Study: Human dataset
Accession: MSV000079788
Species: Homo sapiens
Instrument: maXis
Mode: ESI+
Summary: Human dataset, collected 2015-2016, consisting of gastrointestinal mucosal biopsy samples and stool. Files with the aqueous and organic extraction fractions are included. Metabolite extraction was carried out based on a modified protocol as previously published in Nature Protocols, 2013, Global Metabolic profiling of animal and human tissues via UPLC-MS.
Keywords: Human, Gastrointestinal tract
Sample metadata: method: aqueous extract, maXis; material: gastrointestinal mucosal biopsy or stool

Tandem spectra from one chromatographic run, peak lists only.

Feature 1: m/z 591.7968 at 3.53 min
110.0685:5 120.0805:3 129.0986:3 156.0089:4 175.1149:3 306.9981:100 307.9997:15 308.9937:30 309.9993:6 325.0091:4

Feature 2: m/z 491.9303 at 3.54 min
129.1020:53 147.1129:25 187.1084:17 189.0853:16 244.1649:100 272.0861:20 283.1396:20 290.0980:21 301.1491:24 414.2339:27

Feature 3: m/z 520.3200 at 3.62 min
129.0988:10 131.0679:8 133.0824:100 134.0841:9 175.0930:11 177.1072:67 178.1103:11 221.1337:12 265.1552:7 503.2935:22

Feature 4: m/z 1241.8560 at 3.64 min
129.0989:100 226.1118:46 240.1266:17 244.1238:50 338.1437:12 355.1503:12 470.2110:12 544.1879:22 830.8878:11 1241.8511:72

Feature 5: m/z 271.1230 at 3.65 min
145.0128:68 161.0609:51 163.0247:68 174.0721:41 183.0753:42 189.0379:76 207.0484:48 227.0974:38 233.0637:100 249.1099:46

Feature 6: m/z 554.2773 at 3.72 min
110.0707:89 120.0804:48 129.1013:41 136.0747:55 166.0600:19 195.0864:21 235.1180:38 237.1217:100 265.1169:22 398.2133:20

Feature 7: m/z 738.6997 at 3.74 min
110.0701:47 129.1017:100 226.1184:33 231.0936:37 235.1197:28 237.1235:76 240.1342:36 265.1181:35 497.2122:29 585.2509:32

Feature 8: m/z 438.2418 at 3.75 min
110.0686:100 129.0996:93 171.1452:85 186.0828:57 209.0990:52 228.1286:64 257.1193:35 266.1564:52 299.1644:39 310.1683:34

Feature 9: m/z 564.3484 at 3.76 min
110.0686:10 131.0682:8 133.0830:100 134.0857:10 175.0930:11 177.1088:86 178.1127:9 221.1357:15 547.3192:26 548.3258:14

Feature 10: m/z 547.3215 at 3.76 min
110.0680:20 117.0875:14 129.0998:47 133.0840:100 136.0746:27 175.0938:13 177.1082:45 183.1461:20 212.0960:17 283.1695:19

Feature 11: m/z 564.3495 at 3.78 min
117.0900:7 129.1007:10 133.0833:100 136.0607:9 175.0933:7 177.1093:71 178.1124:13 221.1342:17 503.2968:9 547.3242:20

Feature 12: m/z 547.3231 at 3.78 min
120.0785:25 129.0998:100 133.0831:76 177.1086:45 185.0879:18 209.0874:16 213.0835:21 226.1142:25 240.1307:23 244.1229:18
